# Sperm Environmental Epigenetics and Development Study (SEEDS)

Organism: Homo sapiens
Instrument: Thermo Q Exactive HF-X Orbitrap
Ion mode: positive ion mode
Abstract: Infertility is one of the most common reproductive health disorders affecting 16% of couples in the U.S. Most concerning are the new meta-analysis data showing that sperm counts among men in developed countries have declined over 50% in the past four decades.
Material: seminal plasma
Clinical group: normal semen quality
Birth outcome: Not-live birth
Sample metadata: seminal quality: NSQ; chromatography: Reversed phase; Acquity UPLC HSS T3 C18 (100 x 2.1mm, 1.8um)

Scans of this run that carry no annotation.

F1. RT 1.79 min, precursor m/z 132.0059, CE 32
69.070:89 86.096:999

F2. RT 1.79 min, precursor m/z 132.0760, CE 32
69.070:86 86.096:999

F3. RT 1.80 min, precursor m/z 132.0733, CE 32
69.070:86 86.096:999

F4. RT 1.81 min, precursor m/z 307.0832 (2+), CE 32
70.065:146 76.040:143 84.045:807 86.096:162 130.050:999 130.072:49 131.048:101 140.017:48 162.023:80 177.033:280 179.048:126 211.021:79 231.043:345 235.020:146 243.046:111 257.078:87 267.055:55 269.569:59 275.568:92 298.571:50 307.085:68 355.074:239

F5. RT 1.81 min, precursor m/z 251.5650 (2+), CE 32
59.037:159 70.029:122 72.081:113 84.044:527 88.039:324 102.055:766 155.043:352 187.108:95 194.052:108 205.045:167 208.980:186 214.048:107 220.050:215 226.989:172 229.055:999 229.557:186 251.565:95 267.041:96 326.046:96 328.058:325 356.054:123 369.084:105

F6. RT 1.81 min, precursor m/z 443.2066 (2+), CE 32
72.080:48 84.045:47 102.055:69 110.071:824 183.113:131 201.124:80 225.097:46 312.167:45 367.680:142 376.684:165 377.188:58 378.688:59 385.218:42 390.684:187 391.189:44 425.197:71 434.202:316 434.705:120 443.207:999 486.269:67 615.310:76 643.311:136

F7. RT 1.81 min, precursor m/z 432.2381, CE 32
170.049:114 188.060:202 206.070:307 224.082:59 301.143:575 319.154:999

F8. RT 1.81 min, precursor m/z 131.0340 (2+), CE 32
69.070:87 86.096:999

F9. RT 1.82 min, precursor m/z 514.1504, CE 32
113.968:41 171.051:39 191.040:251 199.007:91 217.019:64 231.073:110 291.186:37 397.103:59 466.130:55 484.143:184 496.138:42 514.150:999

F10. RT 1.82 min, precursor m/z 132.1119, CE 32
69.070:95 86.096:999

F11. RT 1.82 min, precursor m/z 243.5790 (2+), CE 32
84.045:119 102.055:42 104.107:80 148.550:93 157.555:82 163.555:65 172.560:105 186.066:45 206.063:48 212.063:85 221.068:999 221.570:158 226.067:111 235.066:87 243.580:118

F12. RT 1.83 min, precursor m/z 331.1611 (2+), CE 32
72.081:818 84.045:63 84.081:251 85.040:85 88.040:457 101.071:143 127.050:152 129.102:999 134.045:119 145.061:186 173.056:169 209.091:124 222.122:84 226.119:340 239.150:243 240.134:312 245.136:77 262.141:203 372.189:223 373.173:439 390.200:209 489.273:61

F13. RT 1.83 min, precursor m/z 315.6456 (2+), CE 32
70.065:999 84.044:151 102.055:66 112.088:73 115.087:58 116.071:450 226.598:95 249.600:73 255.111:42 383.168:127 426.210:56 497.211:197 498.196:305 499.197:53

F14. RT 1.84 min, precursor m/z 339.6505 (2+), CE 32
60.045:100 82.029:401 84.044:235 84.081:302 100.040:135 102.055:150 106.050:212 110.024:101 128.035:687 129.102:999 216.134:208 221.067:249 226.016:147 235.065:104 236.113:263 243.578:291 245.120:395 254.122:214 316.647:286 317.151:103 378.198:293 507.243:185

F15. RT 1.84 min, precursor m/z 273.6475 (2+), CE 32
70.029:563 70.066:255 72.081:450 84.081:330 101.071:166 115.087:222 129.103:999 130.087:148 134.045:144 141.066:148 145.062:168 147.113:171 157.097:179 159.077:349 183.077:190 226.120:287 228.094:231 240.134:152 257.161:160 258.144:407 275.172:141 431.260:256

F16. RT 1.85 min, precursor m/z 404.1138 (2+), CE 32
63.557:221 67.602:181 84.045:363 110.071:346 150.464:204 187.666:226 211.547:230 221.067:318 243.578:999 470.242:226

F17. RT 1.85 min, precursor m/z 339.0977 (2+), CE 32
82.029:394 84.044:291 84.081:261 100.039:112 102.055:174 106.050:197 110.071:100 128.034:619 129.102:999 216.135:242 221.069:127 222.116:109 229.083:97 236.114:242 243.580:140 245.119:475 254.124:229 291.166:110 316.649:373 378.200:307 384.191:120 507.244:201

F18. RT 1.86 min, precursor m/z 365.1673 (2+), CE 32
70.065:999 87.055:419 88.040:233 98.024:103 116.071:650 184.072:92 196.059:99 212.066:105 221.068:147 243.578:184 255.108:75 308.130:67 318.628:71 339.630:70 348.141:210 356.655:53 386.213:116 466.182:62 501.233:178 581.202:69 598.235:85 615.260:117

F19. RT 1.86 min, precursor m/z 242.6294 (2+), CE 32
60.045:393 84.044:58 86.096:487 87.055:94 104.107:239 110.071:469 128.107:135 129.066:66 155.118:65 156.077:558 173.129:999 174.131:74 176.081:73 183.912:145 220.119:155 221.068:176 221.106:159 248.114:223 249.098:372 266.124:213 267.109:373 284.136:47

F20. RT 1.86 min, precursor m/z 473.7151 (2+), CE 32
70.065:227 84.044:136 84.081:177 88.039:511 129.102:750 133.061:999 186.124:247 204.134:117 209.056:116 226.081:129 227.066:254 244.093:591 261.156:196 348.187:140 370.216:132 445.241:384 456.197:210 465.199:150 473.716:172 532.273:202 703.336:599 704.343:150

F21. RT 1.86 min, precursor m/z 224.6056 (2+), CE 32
84.045:51 110.071:82 136.076:94 176.081:51 207.032:182 208.033:278 209.027:132 210.012:98 211.006:41 221.102:117 227.041:999 228.022:158 229.004:116 249.099:70

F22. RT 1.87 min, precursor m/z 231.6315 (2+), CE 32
56.965:110 60.045:121 72.938:89 84.081:111 86.061:81 86.097:999 106.050:203 114.056:74 122.976:89 129.102:175 131.975:83 150.971:89 168.981:250 186.991:584 188.038:81 189.980:252 205.003:174 209.093:94 212.973:147 213.922:170 226.121:76 248.992:301

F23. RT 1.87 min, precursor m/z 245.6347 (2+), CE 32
70.065:64 72.081:40 74.060:147 84.044:95 86.097:632 104.107:88 113.035:999 114.038:49 116.070:41 175.120:91 183.113:95 183.913:54 186.991:42 201.124:162 227.938:48 229.118:135 274.188:177 389.216:72

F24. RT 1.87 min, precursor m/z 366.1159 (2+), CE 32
70.065:133 84.080:32 87.055:74 88.040:54 101.829:24 110.071:33 116.071:104 117.074:28 129.139:40 138.055:115 143.032:92 168.065:53 192.025:38 204.063:60 243.582:42 246.074:184 286.107:50 330.098:47 344.599:38 348.106:46 366.117:999 605.222:30

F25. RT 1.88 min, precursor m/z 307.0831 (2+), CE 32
70.065:59 76.039:172 84.044:817 86.096:252 130.050:999 131.047:82 140.017:63 162.022:62 177.033:267 179.048:126 209.007:77 211.020:61 231.043:360 235.022:194 242.564:46 243.044:110 257.076:96 275.566:72 298.571:70 307.088:77 355.073:246 409.079:55

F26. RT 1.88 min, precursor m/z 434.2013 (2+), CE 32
84.044:129 84.081:217 110.072:651 120.066:52 129.103:665 221.104:88 222.124:93 239.114:123 240.137:163 249.099:52 257.124:116 337.152:69 352.167:56 355.159:88 360.674:129 374.671:94 383.679:103 403.201:51 425.195:188 425.694:153 434.201:999 628.268:56

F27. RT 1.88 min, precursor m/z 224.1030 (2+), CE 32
208.033:97 221.104:48 226.044:999 227.041:77 228.023:88

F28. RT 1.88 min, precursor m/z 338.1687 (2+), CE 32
72.081:719 84.044:807 84.081:342 86.096:204 101.071:189 102.055:228 129.102:739 130.086:351 132.102:372 147.113:638 181.061:204 226.012:243 226.117:101 227.067:159 240.134:154 257.162:266 258.145:999 275.172:208 284.088:111 320.650:100 355.160:548 431.260:164

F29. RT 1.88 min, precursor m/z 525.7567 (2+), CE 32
84.045:102 84.081:48 101.071:113 110.072:171 129.103:83 176.066:28 197.104:30 218.148:27 221.105:27 227.068:56 244.093:37 284.671:35 355.126:46 412.725:36 431.271:116 481.236:49 482.162:39 516.751:28 517.255:80 517.745:35 525.758:999 568.337:73

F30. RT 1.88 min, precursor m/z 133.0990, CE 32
86.096:237 87.100:999
